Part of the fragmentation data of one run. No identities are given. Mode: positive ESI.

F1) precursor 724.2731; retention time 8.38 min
strong (>30%): 184.0674 683.2306 684.2309 685.2335
medium (5-30%): 185.0713 426.3144 441.2955 579.5309 686.2297 721.3573

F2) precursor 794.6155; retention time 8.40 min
strong (>30%): 184.0688
medium (5-30%): 185.0693 186.0720 605.5461 606.5504 735.5278 736.5370
weak (<5%): 265.2429 515.8785 622.8958

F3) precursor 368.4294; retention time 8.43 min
strong (>30%): 114.0490 149.0115 195.8378 251.1313 279.8498 282.9637 309.9753 319.0538 341.2288 359.2377

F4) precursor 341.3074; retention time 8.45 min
strong (>30%): 111.1185 169.0617 176.0685 193.0659 207.0786 210.0871 214.0594 257.2626 324.2378 328.1942

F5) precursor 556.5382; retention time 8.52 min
strong (>30%): 236.1232 254.1349 283.2582 284.2621 300.2863
medium (5-30%): 256.2581 301.2873 448.2916 500.3672 554.3677

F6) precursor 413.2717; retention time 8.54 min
strong (>30%): 170.9997 189.0090 301.1373 413.2661
medium (5-30%): 165.1599 213.0098 288.1894 302.1416 332.2267 338.9863

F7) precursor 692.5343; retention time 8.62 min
strong (>30%): 551.5014 552.4972
medium (5-30%): 109.0927 117.0688 123.1098 282.2722 334.1612 339.2169 385.2404 490.3708

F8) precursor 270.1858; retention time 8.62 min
strong (>30%): 159.0608 172.0684 184.0684 185.0805 186.0513
medium (5-30%): 82.0268 160.0656 175.0563 176.0633 186.0879

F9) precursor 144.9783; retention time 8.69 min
strong (>30%): 51.5966 102.0435 121.9569 131.0560

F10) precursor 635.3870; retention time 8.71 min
strong (>30%): 211.0922 233.0746 251.0901 269.1027 270.1001 325.1624 509.1829 575.3525 632.4088 633.4208

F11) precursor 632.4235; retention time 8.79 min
strong (>30%): 209.0732 233.0735 251.0867 252.0926 269.0999 335.2215 353.2346 354.2349 371.2472 372.2469

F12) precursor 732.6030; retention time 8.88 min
strong (>30%): 184.0674
medium (5-30%): 391.2774 392.2768 413.2684 477.3220 591.5693 592.5754 672.4615 686.2332 730.4542

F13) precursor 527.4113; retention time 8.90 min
strong (>30%): 133.0792 144.0712 177.1045 183.0597 188.0972 211.0822 270.2713 483.3735 525.2573
medium (5-30%): 199.1214

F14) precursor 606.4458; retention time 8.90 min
strong (>30%): 276.1569 322.1620 434.2912
medium (5-30%): 248.1292 321.9922 323.1609 377.2836 436.3078 496.2882 604.4195

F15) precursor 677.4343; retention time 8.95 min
strong (>30%): 286.1767 288.1928 289.1964 338.3399 617.3900 674.4595
medium (5-30%): 239.0892 257.0946 279.0779 509.1877

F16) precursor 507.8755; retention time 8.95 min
strong (>30%): 166.0866 172.1357 188.0942 189.1408 217.1529 265.1626 353.2094 465.1751 505.3367 506.3498

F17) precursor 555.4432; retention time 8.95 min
strong (>30%): 179.0634 197.0745 236.1232 254.1341
medium (5-30%): 181.1129 208.1283 237.1239 239.0888 256.2578 553.5352

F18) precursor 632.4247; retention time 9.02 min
strong (>30%): 248.1229 266.1365 280.1591 284.1413 292.1631 309.1343 460.2556 477.3126 478.3114 629.5714

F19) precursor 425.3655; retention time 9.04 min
strong (>30%): 147.1154 184.0667 200.9600 207.0154 249.0446 257.0835 264.2588 311.2915 321.2137 339.2241

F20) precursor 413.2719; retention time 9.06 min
strong (>30%): 189.0099 301.1383
medium (5-30%): 157.0767 165.0221 173.0064 209.1310 249.0890 302.1472 319.1520 383.2466

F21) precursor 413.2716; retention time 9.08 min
strong (>30%): 171.0050 189.0128 301.1369 302.1351 413.2654
medium (5-30%): 104.1000 147.1086 197.0731 205.0169 411.3551

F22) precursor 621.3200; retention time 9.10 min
strong (>30%): 271.2024 279.1109 453.1180 509.1850
medium (5-30%): 159.0704 223.0471 288.1924 369.3018 510.1873 511.1892

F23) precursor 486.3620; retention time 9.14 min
strong (>30%): 167.0628 199.8619 262.1017 374.2282 375.2292
medium (5-30%): 149.0138 184.0319 322.0992 361.1825 397.2696

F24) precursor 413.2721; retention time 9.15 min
strong (>30%): 170.9990 189.0108 301.1389
medium (5-30%): 87.0704 173.0035 190.0145 191.0507 302.1437 303.1426 353.1172

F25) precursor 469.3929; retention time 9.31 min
strong (>30%): 153.0515 168.1267 211.1009 286.1693 289.2838 345.8160 382.3476 411.2382 432.6721 456.8295

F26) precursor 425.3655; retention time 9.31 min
strong (>30%): 95.0821 125.0562 150.1284 168.0442 174.9906 184.0667 195.1312 256.0930 325.9135 339.2223

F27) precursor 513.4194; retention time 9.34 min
strong (>30%): 256.2621 283.2607 284.2589
medium (5-30%): 119.0449 174.8959 250.1454 314.7682 337.2419 402.0827 439.1148

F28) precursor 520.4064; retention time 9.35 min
strong (>30%): 190.1177 250.1395 251.1415 278.1352 296.1433 520.4026
medium (5-30%): 189.0511 220.1131 403.0728 404.0724

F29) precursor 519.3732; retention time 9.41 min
strong (>30%): 150.0920 209.1136 250.1384 278.1315 407.2355 408.2468
medium (5-30%): 149.0876 251.1715 253.1759 406.0789

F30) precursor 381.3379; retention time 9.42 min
strong (>30%): 126.0335 127.0327 159.0926 198.9063 210.9846 243.0405 267.0060 294.0296 319.2518 381.3380

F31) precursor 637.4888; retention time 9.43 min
strong (>30%): 223.1400 269.1486 335.1914 353.2050 381.2752 465.3299 577.4544 635.4330
medium (5-30%): 145.1240 578.4573

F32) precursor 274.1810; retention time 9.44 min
strong (>30%): 175.0565 272.1961
medium (5-30%): 146.0535 159.0617 172.0709 173.0778 176.0638 186.0495 188.0708 259.1356

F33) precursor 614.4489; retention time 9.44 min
strong (>30%): 117.0837 122.0944 149.1301 181.1067 273.1793 279.0824 325.2592 346.2333 390.1944 503.3027

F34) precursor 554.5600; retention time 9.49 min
strong (>30%): 211.0804 270.2773 284.2571 298.3099 311.2898 312.2899
medium (5-30%): 211.1386 284.3075 551.6353 552.6345

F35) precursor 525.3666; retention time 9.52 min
strong (>30%): 104.9970 135.8181 161.0621 179.0619 268.3022 271.1809 285.1401 323.2967 492.3777 522.6131

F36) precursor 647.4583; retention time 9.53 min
strong (>30%): 217.0858 255.0716 261.0869 325.3206 367.1956 465.3260 480.7693 521.3912 536.3446 645.3584

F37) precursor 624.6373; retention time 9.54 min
strong (>30%): 97.0609 181.0467 253.0652 260.1596 311.2889 333.2363 340.3524 385.1941 585.1810 622.3811

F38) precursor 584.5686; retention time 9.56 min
strong (>30%): 211.0553 213.0702 225.0702 584.5609
medium (5-30%): 193.0469 195.0646 197.0766 207.0611 226.0753 267.1198

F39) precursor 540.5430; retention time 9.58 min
strong (>30%): 256.2597 283.2594 284.2903 311.2921 540.5355
medium (5-30%): 155.8225 211.0830 257.2650 311.1674 312.2937

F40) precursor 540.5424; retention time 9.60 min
strong (>30%): 256.2589 283.2639 284.2915 311.2907
medium (5-30%): 211.0815 257.2649 274.2738 284.2624 299.1632 312.2944

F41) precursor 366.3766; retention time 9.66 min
strong (>30%): 284.2917
medium (5-30%): 102.0852 200.1940 285.2931 366.3722
weak (<5%): 91.0471 111.0767 125.0851 130.1498 243.2485

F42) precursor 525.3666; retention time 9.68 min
strong (>30%): 210.8667 225.0718 285.1464 313.1798 314.1839 522.5925
medium (5-30%): 212.1253 281.2025 286.1475 391.3909

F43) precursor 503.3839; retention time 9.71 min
strong (>30%): 104.9918 177.1053 181.1036 245.1103 260.1263 372.2478 390.0621 390.2621 391.2607 393.2190

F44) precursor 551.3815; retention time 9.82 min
strong (>30%): 311.1594 313.1769
medium (5-30%): 239.2279 244.1303 263.1926 270.2719 298.3017 311.2902 312.1646 315.1720

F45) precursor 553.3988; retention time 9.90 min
strong (>30%): 311.1585 313.1777 550.6288
medium (5-30%): 256.2545 263.2029 270.1861 286.1779 311.1922 551.3774 551.6245

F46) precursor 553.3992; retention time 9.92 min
strong (>30%): 313.1769
medium (5-30%): 263.1949 270.2786 311.1614 312.1663 314.1818 315.1723 550.6225 551.3737 551.6276

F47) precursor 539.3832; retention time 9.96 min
strong (>30%): 299.1616 313.1770
medium (5-30%): 256.2603 263.1928 284.2943 297.2025 300.1668 301.1628 311.2923 314.1811

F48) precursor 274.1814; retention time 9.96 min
strong (>30%): 159.0603 175.0565 272.1983
medium (5-30%): 147.0603 172.0674 176.0643 186.0514 188.0650 189.0745 202.0836

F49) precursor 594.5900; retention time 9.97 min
strong (>30%): 283.2562 338.3355
medium (5-30%): 104.9972 149.0310 177.1079 202.1253 204.1359 284.1587 311.3242 591.6116

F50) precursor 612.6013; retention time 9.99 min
strong (>30%): 276.1243 283.2534 311.2951 312.3233 313.1772 320.2131 328.3249 356.3476 460.3954 550.5573

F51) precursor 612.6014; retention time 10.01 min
strong (>30%): 133.0767 153.1221 223.0508 283.2604 311.2896 328.3131 356.3843 357.0682 360.8301 610.4492

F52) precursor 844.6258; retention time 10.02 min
strong (>30%): 314.2087 315.2103
medium (5-30%): 234.0802 258.0962 293.1576 297.0889 309.1288 312.1920 316.2239 317.2294

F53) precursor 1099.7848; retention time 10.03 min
strong (>30%): 569.3600 570.3621
medium (5-30%): 568.5599 569.5685 571.3561
weak (<5%): 329.1519 572.3646

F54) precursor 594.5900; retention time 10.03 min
strong (>30%): 248.1286 273.1958 283.2598 284.2649 286.1715 314.2133 314.9191 345.2013 479.2955 534.4185

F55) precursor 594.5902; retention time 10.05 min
strong (>30%): 283.2580 284.2642 338.3372
medium (5-30%): 284.1691 326.3474 339.3405 342.3608 366.3494 499.3056 575.5494

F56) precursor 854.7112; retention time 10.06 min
strong (>30%): 184.0673
medium (5-30%): 133.0863 304.0725 315.1805 325.1364 328.2218 349.1382 448.1189 464.2189 850.6811

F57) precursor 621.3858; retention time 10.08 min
strong (>30%): 311.2947 313.1779 314.1797 553.3916
medium (5-30%): 94.0585 217.1070 223.0781 340.3595 341.3580 554.3884

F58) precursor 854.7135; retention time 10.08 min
strong (>30%): 184.0687
medium (5-30%): 53.9018 95.9374 103.0512 177.1055 323.1507 328.2203 329.2290 364.1332 852.6969

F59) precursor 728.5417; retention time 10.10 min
strong (>30%): 195.0866 237.0745 251.1032 255.0850 279.0843 280.0886 297.0927 336.1580 353.1611 409.2187

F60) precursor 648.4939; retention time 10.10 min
strong (>30%): 118.1139 122.0899 378.2227
medium (5-30%): 287.1427 304.1526 322.1618 350.1630 406.2154 462.2793 491.3557

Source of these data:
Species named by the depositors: Bacteria
MS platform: maXis
Study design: Bacterial isolates from cystic fibrosis sputum were grown on artificial sputum medium or ISP2 medium and profiled by LC-MS/MS. The design allows comparing the same kind of isolates across the two media.
Medium: ISP2
Health: cystic fibrosis
Method: maXis LC-MS/MS
Material: bacterial culture
Dataset: CF sputum bacterial isolates
Tags: Cystic Fibrosis isolates
